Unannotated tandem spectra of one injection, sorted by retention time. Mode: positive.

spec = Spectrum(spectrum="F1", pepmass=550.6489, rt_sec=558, msms=[(298.3537, 1000), (299.3541, 693), (531.3760, 555), (548.3119, 555), (548.4335, 555), (277.9163, 518), (547.3710, 518), (192.9477, 489), (275.1711, 481), (383.1415, 481)])

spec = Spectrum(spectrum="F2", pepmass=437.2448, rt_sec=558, msms=[(437.2463, 1000), (435.3419, 253), (435.2139, 177), (315.1624, 100), (273.0833, 92), (172.1276, 88), (227.1292, 88), (434.3377, 88), (435.4077, 87), (221.1560, 85)])

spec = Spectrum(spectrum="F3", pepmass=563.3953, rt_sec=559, msms=[(561.4134, 1000), (563.4011, 864), (173.0838, 769), (561.4647, 588), (207.1374, 542), (561.3489, 467), (267.1743, 352), (561.2628, 352), (527.0886, 342), (107.0920, 332)])

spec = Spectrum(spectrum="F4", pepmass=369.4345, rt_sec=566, msms=[(369.4321, 1000), (367.3400, 292), (367.2408, 275), (367.1643, 263), (225.0477, 247), (289.1418, 243), (321.3790, 235), (352.3315, 235), (327.2121, 231), (356.0811, 231)])

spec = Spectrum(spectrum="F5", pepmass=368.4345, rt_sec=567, msms=[(368.4310, 1000), (333.2641, 96), (366.1649, 93), (145.1110, 90), (315.2825, 74), (251.1431, 70), (365.2863, 68), (116.1255, 65), (324.2092, 65), (262.1384, 62)])

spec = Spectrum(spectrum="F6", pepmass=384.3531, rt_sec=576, msms=[(338.3482, 1000), (339.3492, 389), (384.3563, 162), (382.1948, 140), (382.3656, 110), (190.9059, 83), (360.2026, 79), (382.7018, 79), (95.0887, 78), (195.0003, 72)])

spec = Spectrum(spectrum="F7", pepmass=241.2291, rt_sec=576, msms=[(241.2331, 1000), (239.1536, 203), (197.1699, 130), (201.9831, 126), (226.1908, 124), (239.1311, 115), (181.1998, 111), (112.9793, 109), (142.9531, 109), (186.0239, 105)])

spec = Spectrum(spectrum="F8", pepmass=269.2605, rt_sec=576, msms=[(269.2644, 1000), (253.1549, 107), (254.2161, 103), (165.0954, 97), (267.1700, 92), (211.1067, 90), (224.1982, 90), (253.2340, 90), (141.9940, 84), (100.0729, 79)])

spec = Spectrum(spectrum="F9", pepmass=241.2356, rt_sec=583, msms=[(241.2331, 1000), (226.1860, 196), (239.0930, 194), (239.1603, 145), (114.0940, 130), (123.0413, 130), (177.1716, 126), (207.1433, 121), (177.1133, 113), (165.9116, 111)])

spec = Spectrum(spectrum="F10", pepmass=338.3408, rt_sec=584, msms=[(303.3108, 1000), (128.1252, 837), (217.1282, 750), (239.1053, 729), (203.1862, 696), (195.1781, 685), (107.0920, 674), (178.8886, 663), (309.0170, 663), (294.1314, 598)])

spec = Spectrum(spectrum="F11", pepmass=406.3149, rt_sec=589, msms=[(360.3261, 1000), (221.1815, 738), (278.2281, 710), (404.7098, 701), (95.0887, 673), (252.8891, 664), (404.2071, 664), (287.8682, 636), (279.2043, 617), (404.2691, 617)])

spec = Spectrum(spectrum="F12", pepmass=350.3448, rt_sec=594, msms=[(348.2467, 1000), (321.3301, 618), (164.1665, 609), (318.6606, 609), (335.8507, 600), (132.9861, 591), (259.7480, 591), (281.9659, 591), (290.7845, 582), (129.9938, 554)])

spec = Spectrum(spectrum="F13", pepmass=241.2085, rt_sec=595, msms=[(241.2101, 1000), (239.1566, 341), (133.0906, 277), (195.1216, 265), (198.2270, 231), (107.9686, 224), (170.9163, 216), (229.9647, 201), (106.9542, 189), (226.1830, 178)])

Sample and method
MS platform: maXis
Run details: a blank or control run
Study: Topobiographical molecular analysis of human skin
